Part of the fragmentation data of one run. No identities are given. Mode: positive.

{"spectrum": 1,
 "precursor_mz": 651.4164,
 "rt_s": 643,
 "peak_mz": [129.9857,158.9620,226.9445,243.9376,265.9602,608.4119,609.4137,610.4106,628.7547,629.0849,629.4231,629.7566,630.0944,648.1060,648.4408,648.7576,649.0996,649.4556],
 "i": [8,14,29,9,8,75,34,8,96,100,53,23,7,37,42,8,11,19]}

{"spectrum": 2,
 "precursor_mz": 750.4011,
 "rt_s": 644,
 "peak_mz": [226.9471,709.3721,710.3783,711.3724,712.3773,713.3798],
 "i": [5,100,44,47,16,4]}

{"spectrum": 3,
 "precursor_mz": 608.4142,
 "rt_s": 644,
 "peak_mz": [90.9771,129.9864,158.9632,197.9727,200.9494,226.9482,265.9594,266.9627,605.4102,606.5524,608.4135],
 "i": [4,14,8,5,9,14,17,2,3,3,100]}

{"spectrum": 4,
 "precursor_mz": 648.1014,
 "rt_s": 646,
 "peak_mz": [158.9610,226.9470,243.9364,264.2672,265.9567,347.1688,441.2896,591.3881,608.4114,609.4169,628.7576,628.9908,629.0934,629.4236,629.7646,645.4828,646.5097,648.1011],
 "i": [7,19,3,3,4,5,4,3,13,6,15,3,10,8,3,2,2,100]}

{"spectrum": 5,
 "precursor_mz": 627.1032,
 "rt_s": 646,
 "peak_mz": [90.9728,117.0867,158.9610,200.9480,216.9196,218.9194,226.9474,389.2484,447.2815,621.4179,624.0301,625.4991],
 "i": [10,10,32,12,43,11,100,14,15,9,44,13]}

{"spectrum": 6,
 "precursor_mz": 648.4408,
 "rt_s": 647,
 "peak_mz": [90.9778,129.9874,147.1137,158.9605,226.9474,243.9361,265.9563,291.1086,441.2840,591.3868,608.4127,609.4178,628.7555,629.0884,629.4253,629.7543,646.7649,648.4392],
 "i": [3,2,2,3,7,2,2,2,6,2,7,5,10,11,2,3,2,100]}

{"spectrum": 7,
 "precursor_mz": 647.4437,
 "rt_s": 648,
 "peak_mz": [117.0894,129.9882,147.1143,158.9621,200.9486,226.9490,265.9570,291.1132,347.1733,441.2832,442.2880,608.4180,609.4178,628.7554,629.0972,629.4197,644.4285,647.4405],
 "i": [3,4,3,7,5,15,5,4,6,10,3,18,4,15,13,3,4,100]}

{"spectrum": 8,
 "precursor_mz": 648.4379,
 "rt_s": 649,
 "peak_mz": [129.9908,147.1133,158.9632,226.9457,242.9217,243.9320,265.9598,347.1727,441.2894,608.4150,628.7527,629.0839,629.4122,629.7606,645.4898,646.5558,646.7591,648.4376],
 "i": [1,1,3,4,1,1,1,3,2,2,3,5,1,1,1,1,2,100]}

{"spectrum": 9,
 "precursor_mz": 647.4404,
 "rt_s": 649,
 "peak_mz": [90.9751,147.1162,158.9613,200.9493,226.9482,265.9574,347.1680,380.2398,403.2422,441.2833,442.2943,608.4197,628.7542,629.0858,645.4007,645.4894,647.4322],
 "i": [4,4,9,4,13,4,8,3,3,8,3,4,7,8,3,3,100]}

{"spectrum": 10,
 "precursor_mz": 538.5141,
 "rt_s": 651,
 "peak_mz": [129.9859,252.2650,253.2659,264.2643,265.2675,266.2698,282.2747,283.2759,520.5017],
 "i": [4,11,3,100,18,3,18,3,3]}

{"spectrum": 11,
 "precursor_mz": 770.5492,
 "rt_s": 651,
 "peak_mz": [158.9620,164.0064,226.9471,227.9511,265.9612,283.2592,284.2616,294.9361,311.2904,312.2942,340.3161,341.3210,362.9173,368.3468,369.3585,408.3355,430.9088,770.5449],
 "i": [16,6,100,9,13,42,11,15,58,10,18,7,15,19,11,7,15,60]}

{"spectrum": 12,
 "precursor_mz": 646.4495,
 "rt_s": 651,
 "peak_mz": [81.0305,117.0888,158.9636,175.1312,186.1215,226.9430,265.9569,441.2882,560.4977,612.4014,643.4351,643.5501,643.7612],
 "i": [48,77,51,58,63,83,61,100,50,58,68,62,52]}

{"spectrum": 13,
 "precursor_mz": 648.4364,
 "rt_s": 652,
 "peak_mz": [175.1308,186.1221,226.9493,243.9394,560.4970,628.7585,629.0995,645.5441,648.4362],
 "i": [1,1,1,1,1,1,1,1,100]}

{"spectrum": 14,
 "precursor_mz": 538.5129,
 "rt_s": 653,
 "peak_mz": [129.9865,252.2647,253.2683,264.2646,265.2682,282.2754,283.2779,520.5024],
 "i": [4,13,2,100,19,16,3,4]}

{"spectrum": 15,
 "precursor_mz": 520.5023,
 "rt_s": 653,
 "peak_mz": [129.9870,158.9617,226.9494,252.2646,264.2131,264.2653,265.2685,266.2718,282.2745,283.2790,518.3562,518.4509],
 "i": [5,4,3,14,4,100,19,3,24,6,4,4]}

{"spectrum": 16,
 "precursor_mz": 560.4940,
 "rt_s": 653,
 "peak_mz": [90.9768,158.9625,218.9176,226.9488,557.4405,558.4914,560.4965],
 "i": [10,14,12,11,6,8,100]}

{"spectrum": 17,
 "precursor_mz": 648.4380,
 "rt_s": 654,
 "peak_mz": [117.0903,158.9624,175.1290,226.9468,648.4362],
 "i": [1,1,1,1,100]}

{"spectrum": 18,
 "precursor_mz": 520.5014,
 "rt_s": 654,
 "peak_mz": [129.9867,158.9612,216.9183,226.9485,252.2647,252.8704,264.2640,265.2688,282.2752,517.3650],
 "i": [5,6,10,7,11,7,100,11,16,6]}

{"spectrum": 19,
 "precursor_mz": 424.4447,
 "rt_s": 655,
 "peak_mz": [82.9473,90.9772,172.1650,200.1961,424.4463],
 "i": [5,10,4,7,100]}

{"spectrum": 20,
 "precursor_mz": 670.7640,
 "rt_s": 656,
 "peak_mz": [90.9770,129.9861,158.9622,226.9481,227.9506,265.9604,647.4380,647.7720,648.1035,648.3498,648.4382,648.7708,649.1052,649.4378,667.4457,667.7854,668.4716,668.9728],
 "i": [6,13,18,25,6,14,4,7,94,6,100,57,28,11,4,5,28,18]}

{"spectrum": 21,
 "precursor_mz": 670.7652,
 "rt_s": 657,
 "peak_mz": [129.9876,158.9625,226.9489,227.9499,265.9594,647.7601,648.1025,648.4366,648.7708,649.1042,649.4427,667.1102,667.4514,667.7836,667.9380,668.1225,668.4576,668.9841],
 "i": [11,18,28,3,20,3,95,100,48,22,6,4,13,9,3,9,15,11]}

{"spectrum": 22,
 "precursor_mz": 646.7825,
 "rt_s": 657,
 "peak_mz": [117.0908,129.9886,186.1191,226.9455,265.9560,313.1935,331.2115,643.4378,643.5778,643.9123,644.4464],
 "i": [56,58,36,100,54,36,36,32,30,31,30]}

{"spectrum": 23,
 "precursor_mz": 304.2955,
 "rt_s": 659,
 "peak_mz": [80.0510,91.0554,212.2355,302.2803,304.2961],
 "i": [18,8,9,4,100]}

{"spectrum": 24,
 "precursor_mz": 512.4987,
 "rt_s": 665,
 "peak_mz": [107.9675,158.9638,226.9485,228.2365,254.2461,256.2605,257.2608,274.2690,283.2595,284.2637,510.5507,512.4987],
 "i": [6,7,9,6,5,100,21,5,77,16,9,98]}

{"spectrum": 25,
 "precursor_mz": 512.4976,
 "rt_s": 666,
 "peak_mz": [88.0778,124.1116,158.9624,226.9479,228.2309,256.2597,257.2632,274.2681,283.2594,284.2629,311.2906,509.5461,510.5451,512.4991],
 "i": [5,4,11,5,5,100,24,13,77,15,9,3,5,73]}

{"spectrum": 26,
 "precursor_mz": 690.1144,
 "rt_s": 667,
 "peak_mz": [90.9787,129.9868,158.9638,175.9527,197.9738,216.9182,226.9487,265.9583,352.8930,362.9283,666.7767,667.1182,667.4494,667.7839,668.1160,668.4565,668.8062,687.1359],
 "i": [8,6,12,7,5,23,27,18,5,8,12,20,100,95,44,37,8,6]}

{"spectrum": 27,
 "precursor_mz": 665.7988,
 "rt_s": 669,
 "peak_mz": [90.9773,117.0904,129.9861,158.9611,226.9488,265.9587,632.9722,648.4504,662.4379,663.4495],
 "i": [21,9,8,60,100,13,7,7,8,21]}

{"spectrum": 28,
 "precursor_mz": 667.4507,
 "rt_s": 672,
 "peak_mz": [90.9777,158.9624,226.9472,265.9577,648.4421,667.4512],
 "i": [1,2,5,1,1,100]}

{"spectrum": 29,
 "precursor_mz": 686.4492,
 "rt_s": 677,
 "peak_mz": [90.9768,158.9623,226.9480,265.9576,667.4504,667.7866,668.1165,668.4592,668.7817,682.8137,683.6006,684.5994,686.4471],
 "i": [6,7,17,8,75,97,46,10,8,5,6,5,100]}

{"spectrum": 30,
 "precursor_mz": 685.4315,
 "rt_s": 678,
 "peak_mz": [667.4526,667.7824,682.4571,685.4313],
 "i": [2,1,1,100]}

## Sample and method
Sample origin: Mus musculus
Instrument: impact
Preparation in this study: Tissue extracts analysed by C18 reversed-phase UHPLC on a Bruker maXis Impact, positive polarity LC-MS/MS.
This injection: method: C18 RP-UHPLC positive maXis Impact; treatment: Trichomonas colonization; material: uterus
Repository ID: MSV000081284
